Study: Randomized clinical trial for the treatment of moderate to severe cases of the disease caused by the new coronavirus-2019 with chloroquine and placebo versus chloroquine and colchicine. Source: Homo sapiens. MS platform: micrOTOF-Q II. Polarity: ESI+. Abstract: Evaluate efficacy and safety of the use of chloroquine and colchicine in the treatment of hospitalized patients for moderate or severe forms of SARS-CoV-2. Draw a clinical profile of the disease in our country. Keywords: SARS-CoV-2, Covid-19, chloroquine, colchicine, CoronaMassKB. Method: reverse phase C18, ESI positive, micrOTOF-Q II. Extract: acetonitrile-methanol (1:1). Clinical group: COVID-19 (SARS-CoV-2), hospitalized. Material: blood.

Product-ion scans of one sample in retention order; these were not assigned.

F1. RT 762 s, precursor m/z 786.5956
               Mass  Relative intensity
---------------------------------------
            120.038                  43
            152.020                  29
            366.797                  30
            391.901                  29
            400.343                  28
            451.801                  26
            466.792                  28
            521.006                  43
            546.273                  26
            551.674                  28
            622.772                  32
            681.677                  27
            764.141                  31
            786.595                 100

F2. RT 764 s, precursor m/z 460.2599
               Mass  Relative intensity
---------------------------------------
             92.047                  10
            107.079                  85
            119.081                 100
            135.107                  14
            266.975                  12
            281.131                  15
            283.889                  10
            302.025                  19
            340.887                  11
            344.981                  13
            345.991                  15
            415.212                  81
            416.247                  10
            441.932                  11

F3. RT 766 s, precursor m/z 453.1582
               Mass  Relative intensity
---------------------------------------
            117.964                  90
            120.958                  79
            121.022                  63
            273.919                  52
            297.980                  56
            299.154                  60
            304.841                  61
            325.792                  58
            326.926                 100
            337.852                  63
            339.880                  53
            353.295                  82
            378.053                  65
            407.244                  66

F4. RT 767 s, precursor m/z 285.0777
               Mass  Relative intensity
---------------------------------------
             91.048                   2
            101.000                   3
            102.032                   3
            105.079                   2
            113.031                   2
            117.053                   8
            118.061                   6
            125.028                   2
            143.055                   2
            193.084                   2
            222.105                   2
            252.267                   2
            257.089                   6
            285.073                 100

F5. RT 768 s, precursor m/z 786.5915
               Mass  Relative intensity
---------------------------------------
             92.049                  66
            120.074                  64
            276.902                  59
            346.095                  57
            374.159                  79
            381.241                  61
            418.213                  85
            427.262                  72
            523.901                  66
            593.833                  82
            668.339                 100
            675.927                  71
            689.918                  66
            764.789                  87

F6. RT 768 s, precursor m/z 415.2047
               Mass  Relative intensity
---------------------------------------
             91.044                  10
             92.049                   9
            104.060                  11
            106.061                  12
            107.076                  24
            117.062                  11
            119.082                 100
            120.081                  23
            277.015                  10
            285.119                  10
            292.091                  13
            318.090                  11
            320.864                   9
            364.782                   9

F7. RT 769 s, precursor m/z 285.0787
               Mass  Relative intensity
---------------------------------------
             89.024                  35
            116.044                  37
            117.058                  81
            118.055                 100
            125.008                  88
            127.951                  33
            151.027                  30
            152.058                  39
            242.061                  23
            257.090                  36
            258.092                  30
            261.896                  33
            263.893                  28
            269.031                  32

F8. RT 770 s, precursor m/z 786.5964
               Mass  Relative intensity
---------------------------------------
             98.974                  12
            109.102                  11
            124.998                  19
            291.915                  14
            301.067                  13
            428.041                  11
            438.182                  13
            455.216                  18
            464.212                  14
            567.063                  12
            616.950                  12
            633.368                  14
            756.653                  12
            786.600                 100

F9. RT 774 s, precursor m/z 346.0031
               Mass  Relative intensity
---------------------------------------
             89.055                  38
            101.967                  25
            112.114                  36
            115.960                  31
            145.987                  24
            187.882                  26
            190.037                  13
            269.068                   7
            299.898                   7
            300.267                  14
            302.011                 100
            303.023                  20
            307.886                  16
            328.193                  21

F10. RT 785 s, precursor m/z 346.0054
               Mass  Relative intensity
---------------------------------------
             97.072                  71
            129.048                  31
            133.085                  35
            133.175                  12
            159.064                  37
            282.038                  22
            286.110                  25
            297.113                  29
            302.013                 100
            317.229                  35
            321.921                  40
            327.207                  31
            329.201                  45
            338.079                  15

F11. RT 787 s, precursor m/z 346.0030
               Mass  Relative intensity
---------------------------------------
             62.050                  18
            107.077                  23
            112.096                 100
            213.956                  21
            272.032                  15
            274.965                  19
            275.230                  22
            284.007                  24
            284.309                  18
            299.047                  22
            302.012                  75
            307.975                  24
            309.961                  25
            330.886                  15

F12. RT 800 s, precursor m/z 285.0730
               Mass  Relative intensity
---------------------------------------
             90.025                   2
             91.047                   1
             99.996                   2
            104.039                   2
            105.060                   2
            116.031                   5
            118.054                   2
            119.071                   4
            125.010                   2
            154.038                   2
            193.083                   1
            255.058                   4
            257.065                   4
            285.076                 100

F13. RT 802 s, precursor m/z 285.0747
               Mass  Relative intensity
---------------------------------------
             90.039                   3
             91.045                   3
            105.026                   4
            105.132                   3
            116.042                   3
            117.049                   3
            119.062                   3
            130.059                   3
            133.045                   3
            166.071                   4
            173.113                   3
            191.951                   4
            257.081                   8
            285.076                 100

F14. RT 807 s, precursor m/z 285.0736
               Mass  Relative intensity
---------------------------------------
             94.056                   3
            104.045                   6
            105.029                   3
            114.001                   3
            117.052                  11
            118.053                   5
            125.014                   3
            126.007                   2
            127.007                   3
            140.985                   2
            166.083                   3
            257.068                  10
            269.036                   2
            285.077                 100

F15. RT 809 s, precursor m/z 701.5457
               Mass  Relative intensity
---------------------------------------
            184.061                  12
            264.998                  13
            285.076                  13
            312.780                  12
            444.913                  13
            462.845                  24
            509.187                  12
            527.452                  14
            558.432                  15
            563.246                  11
            587.128                  13
            605.992                  13
            649.281                  11
            701.544                 100

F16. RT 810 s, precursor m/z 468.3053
               Mass  Relative intensity
---------------------------------------
            104.100                 100
            109.124                  20
            125.009                  28
            143.971                  20
            157.030                  17
            282.028                  22
            312.833                  15
            323.936                  18
            357.838                  17
            408.917                  20
            442.841                  17
            450.280                  25
            451.296                  16
            452.020                  18

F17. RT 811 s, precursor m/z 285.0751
               Mass  Relative intensity
---------------------------------------
             91.052                   4
            113.055                   3
            117.076                   5
            118.055                   4
            119.068                   4
            125.005                   3
            131.087                   3
            138.007                   5
            139.017                   2
            165.999                   2
            207.073                   2
            255.072                   2
            257.059                   2
            285.072                 100

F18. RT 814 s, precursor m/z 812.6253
               Mass  Relative intensity
---------------------------------------
            263.898                  57
            342.898                  79
            413.983                  82
            438.113                 100
            442.198                  75
            492.024                  55
            543.823                  62
            581.056                  66
            611.258                  61
            628.552                  54
            675.008                  64
            696.009                  61
            699.948                  54
            738.802                 100

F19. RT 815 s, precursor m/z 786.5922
               Mass  Relative intensity
---------------------------------------
            104.115                  11
            124.995                   9
            184.058                   6
            264.848                   8
            314.160                   7
            357.152                   7
            437.856                   7
            502.812                   8
            557.876                   7
            580.805                   7
            603.954                   7
            689.845                   8
            747.354                   7
            786.584                 100

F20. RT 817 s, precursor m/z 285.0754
               Mass  Relative intensity
---------------------------------------
             98.990                   2
            116.079                   3
            117.053                   3
            134.050                   2
            138.029                   2
            138.997                   1
            193.088                   2
            205.904                   2
            241.026                   3
            253.830                   2
            257.072                  12
            259.071                   3
            266.215                   3
            285.076                 100

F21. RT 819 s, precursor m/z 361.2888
               Mass  Relative intensity
---------------------------------------
             55.983                   5
             99.083                  25
            123.933                  20
            258.017                  38
            258.897                  20
            301.137                  25
            302.019                  28
            310.028                  12
            319.121                  14
            325.819                  19
            343.012                  19
            344.031                  23
            346.001                 100

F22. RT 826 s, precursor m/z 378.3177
               Mass  Relative intensity
---------------------------------------
            145.116                 100
            146.120                  19
            256.808                   9
            264.278                  13
            281.854                  10
            289.224                  21
            332.881                   7
            342.005                  12
            352.816                   6
            359.176                  13
            361.255                   8
            362.292                   8
            362.992                   5
            376.318                  13

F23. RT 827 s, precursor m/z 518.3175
               Mass  Relative intensity
---------------------------------------
            104.111                  26
            109.088                  12
            320.929                  14
            336.280                  13
            356.801                  12
            364.906                  11
            404.821                  12
            405.795                  11
            417.857                  11
            434.854                  15
            500.322                  25
            501.307                  14
            516.298                  12
            518.313                 100

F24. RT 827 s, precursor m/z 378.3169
               Mass  Relative intensity
---------------------------------------
            113.952                  15
            127.103                  12
            145.117                 100
            264.262                   9
            268.102                  10
            291.980                  13
            321.041                  12
            331.912                   7
            334.880                  11
            376.358                  18

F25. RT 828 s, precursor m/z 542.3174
               Mass  Relative intensity
---------------------------------------
             86.087                   7
             91.053                   7
            104.108                  26
            108.086                   7
            124.993                  13
            184.064                   7
            346.851                   6
            372.856                   6
            404.805                   8
            420.133                   6
            421.900                   6
            427.181                   6
            524.317                  18
            542.315                 100

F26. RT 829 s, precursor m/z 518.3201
               Mass  Relative intensity
---------------------------------------
            104.109                  13
            124.992                  24
            146.980                  13
            335.284                  13
            342.017                  15
            381.782                  12
            397.960                  12
            445.152                  14
            457.233                  11
            479.208                  11
            487.874                  12
            500.153                  11
            501.283                  23
            518.315                 100

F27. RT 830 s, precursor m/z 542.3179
               Mass  Relative intensity
---------------------------------------
            104.100                  17
            125.002                   6
            133.077                   5
            184.081                   4
            222.925                   5
            323.999                   5
            324.866                   6
            381.924                   5
            390.209                   7
            391.907                   6
            397.122                   5
            524.298                  19
            540.259                   5
            542.320                 100

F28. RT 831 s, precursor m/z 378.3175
               Mass  Relative intensity
---------------------------------------
             95.043                  20
            145.049                   8
            145.116                 100
            263.040                  10
            264.289                  18
            284.927                  10
            302.008                  19
            319.157                   9
            362.277                  15
            369.206                  15

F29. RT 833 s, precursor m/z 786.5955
               Mass  Relative intensity
---------------------------------------
             97.074                   4
            194.207                   5
            268.126                   5
            288.182                   4
            383.930                   5
            442.912                   6
            451.964                   5
            518.695                   6
            526.311                   4
            545.243                   5
            657.991                   6
            682.031                   5
            724.076                   5
            786.586                 100

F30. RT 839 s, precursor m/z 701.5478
               Mass  Relative intensity
---------------------------------------
            105.132                   6
            124.996                   7
            184.073                  32
            288.841                   6
            292.084                   5
            343.266                   6
            403.442                   5
            418.018                   6
            442.726                   6
            484.883                   7
            503.406                   5
            544.881                   6
            603.973                   5
            701.549                 100
